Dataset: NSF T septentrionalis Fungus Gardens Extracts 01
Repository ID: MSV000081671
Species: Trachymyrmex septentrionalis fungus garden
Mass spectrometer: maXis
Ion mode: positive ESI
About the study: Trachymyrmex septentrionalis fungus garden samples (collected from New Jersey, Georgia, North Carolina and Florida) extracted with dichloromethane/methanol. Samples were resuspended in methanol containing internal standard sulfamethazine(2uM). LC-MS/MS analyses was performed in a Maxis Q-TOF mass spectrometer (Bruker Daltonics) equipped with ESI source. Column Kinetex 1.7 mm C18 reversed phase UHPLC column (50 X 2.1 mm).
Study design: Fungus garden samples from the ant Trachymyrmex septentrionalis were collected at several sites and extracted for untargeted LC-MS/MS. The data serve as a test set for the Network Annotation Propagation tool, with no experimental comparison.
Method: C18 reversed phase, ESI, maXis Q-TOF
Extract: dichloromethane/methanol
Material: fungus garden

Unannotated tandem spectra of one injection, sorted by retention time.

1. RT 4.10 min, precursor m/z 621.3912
- 50-100%: 177.111	221.137
- 15-50%: 325.220	328.204	331.177	332.855	351.196	353.219	372.887	382.159	391.825	442.263	443.289	446.755	461.323	531.105	572.471	613.352

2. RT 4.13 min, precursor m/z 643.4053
- 50-100%: 221.138	222.138	283.177	331.170	463.270	515.731	567.298	573.462
- 15-50%: 177.112	287.041	309.189	311.107	375.203	503.293	507.279	522.854	551.008	595.328

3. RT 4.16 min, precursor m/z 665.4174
- 50-100%: 175.097	177.113	178.116	191.025	221.141	283.176	371.229	395.225	613.365
- 15-50%: 222.142	243.156	327.008	449.030	476.309	478.008	523.281	599.249	658.357

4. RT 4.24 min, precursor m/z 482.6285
- 50-100%: 199.091	226.064	239.144	249.113	283.200	296.977	305.155	350.174	359.186	368.112	370.051	391.159	394.219	405.207	435.212

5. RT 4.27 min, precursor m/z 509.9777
- 50-100%: 419.222	433.477	437.126	451.497	496.602	508.272

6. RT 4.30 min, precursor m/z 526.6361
- 50-100%: 220.080	310.885	331.167	349.186	358.180	379.031	419.227	437.231	451.481	462.547	481.271	482.265

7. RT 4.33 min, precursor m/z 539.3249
- 50-100%: 166.087	221.132	369.968	375.194	381.178	386.980	394.197	525.289	526.282
- 15-50%: 299.065	362.930	371.394	441.150	442.972	481.264	507.489	534.263

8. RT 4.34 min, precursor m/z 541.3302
- 50-100%: 210.114	221.144	280.107	305.158	309.027	327.193	349.176	386.478	435.213	439.214	460.247	477.006	481.261	482.265	509.296
- 15-50%: 393.083

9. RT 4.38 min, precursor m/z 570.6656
- 50-100%: 168.107	177.110	221.132	478.176	525.283
- 15-50%: 178.113	349.176	362.961	378.210	393.197	410.184	457.923	467.771	510.799

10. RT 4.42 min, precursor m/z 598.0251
- 50-100%: 188.104	221.136	223.156	309.193	351.222	393.213	437.242	513.302	553.047	561.756
- 15-50%: 232.125	236.147	292.138	319.077	349.981	391.953	441.234	574.174

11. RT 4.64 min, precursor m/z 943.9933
- 50-100%: 943.991
- 4-15%: 441.831	480.474	480.994	489.475	498.706	530.803	545.945	562.523	650.863	654.973	679.809	714.148	718.921	775.886	777.247	885.685	901.988

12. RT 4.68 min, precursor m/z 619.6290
- 50-100%: 166.088	188.103	199.094	214.052	284.177	287.149	327.206	450.732	472.250	481.255	496.934	522.900	527.889	569.330	582.823	591.810	613.344	616.325

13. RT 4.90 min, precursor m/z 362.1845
- 50-100%: 248.115	251.124	285.098
- 15-50%: 185.008	203.020	206.992	211.013	216.083	221.043	226.891	267.090	268.087	303.071	303.109	323.038	333.222	354.060	359.236

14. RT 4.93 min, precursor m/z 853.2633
- 50-100%: 807.997
- 15-50%: 177.113	808.999
- 4-15%: 175.089	185.120	210.117	212.133	217.126	251.127	309.191	326.215	335.937	371.225	525.288	810.001	850.039	851.041	851.221

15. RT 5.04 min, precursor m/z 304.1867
- 50-100%: 304.187
- 15-50%: 247.122
- 4-15%: 196.081	205.173	212.032	220.128	232.087	233.062	238.218	240.009	240.948	260.199	267.161	271.091	285.274	286.280
- 0-4%: 260.229

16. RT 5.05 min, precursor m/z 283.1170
- 50-100%: 208.135	236.201
- 15-50%: 191.141	195.137	209.130	264.199
- 4-15%: 173.146	177.129	180.138	190.125	203.021	203.044	221.177	222.041	237.205	259.127	265.190	268.122

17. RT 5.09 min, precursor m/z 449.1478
- 50-100%: 337.022
- 15-50%: 393.083
- 4-15%: 225.198	331.128	338.026
- 0-4%: 175.017	195.143	226.195	227.046	248.936	260.990	307.024	339.035	392.705	394.089	396.066	401.009	429.123

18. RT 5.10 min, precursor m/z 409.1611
- 50-100%: 220.924	240.026	261.176	267.120	273.032	288.966	289.096	293.168	312.190	316.155	345.296	363.018	365.254	388.180	393.130
- 15-50%: 341.096

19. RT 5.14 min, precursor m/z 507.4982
- 50-100%: 218.097	424.488	424.934
- 15-50%: 201.093	331.212	339.977	384.978	395.473	405.157	409.929	422.909	426.004	433.977	451.490	451.984	480.578	487.007	498.490

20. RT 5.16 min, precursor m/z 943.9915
- 50-100%: 943.996
- 4-15%: 232.090	259.086	274.125	408.940	468.200	469.010	479.076	480.482	517.820	527.240	576.511	610.955	615.043	624.207	690.735	751.864	941.460

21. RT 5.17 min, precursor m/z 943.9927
- 50-100%: 943.996
- 4-15%: 253.133	321.177	335.144	355.094	368.454	386.692	423.358	464.179	489.220	541.470	552.884	565.992	597.185	648.990	707.340	768.726	790.711

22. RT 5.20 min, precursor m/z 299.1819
- 50-100%: 282.316	299.184
- 15-50%: 283.316
- 4-15%: 212.970	226.094	241.088	243.064	244.013	262.229	262.976	271.084	279.165

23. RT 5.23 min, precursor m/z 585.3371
- 50-100%: 371.214
- 15-50%: 202.105	305.109	324.213	372.219	373.221
- 4-15%: 173.079	187.038	255.018	262.972	270.155	325.219	326.223	331.197	344.914	441.007	502.077	523.800

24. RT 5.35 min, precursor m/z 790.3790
- 50-100%: 387.179
- 15-50%: 267.122	388.182	409.161
- 4-15%: 268.125	281.103	286.095	346.124	369.170	389.185
- 0-4%: 203.104	226.070	249.110	263.092	404.206	405.209

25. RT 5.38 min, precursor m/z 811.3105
- 50-100%: 425.137
- 15-50%: 410.162	426.142
- 4-15%: 250.048	258.080	307.094	409.166	410.078	411.169	427.129	427.162	480.448	508.911	529.062	562.980	569.232	719.243	755.281

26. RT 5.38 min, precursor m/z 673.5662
- 50-100%: 409.162
- 15-50%: 356.236	410.169	558.869	577.877	581.219	636.950
- 4-15%: 257.077	286.098	294.911	372.999	443.986	466.455	479.118	537.529	555.487	569.055	623.227

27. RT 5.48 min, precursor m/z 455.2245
- 50-100%: 455.223
- 4-15%: 199.050	225.991	257.109	258.998	262.207	268.257	285.189	292.960	295.154	326.978	335.218	341.129	359.254	395.122	397.222	401.032	431.151

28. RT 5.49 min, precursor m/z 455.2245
- 50-100%: 455.218
- 15-50%: 321.942
- 4-15%: 180.118	199.063	229.145	241.196	242.215	253.037	262.968	287.130	291.195	292.935	306.982	317.348	323.091	335.903	354.867	377.136

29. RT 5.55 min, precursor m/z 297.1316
- 50-100%: 282.315
- 4-15%: 203.857	205.012	254.244	254.280	260.934	263.149	279.277	283.322

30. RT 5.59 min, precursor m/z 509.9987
- 50-100%: 216.069	222.006	424.470	442.512	453.928	480.478
- 15-50%: 240.239	295.193	342.065	354.953	358.191	369.085	405.824	414.960	433.477	437.136	451.488	474.942
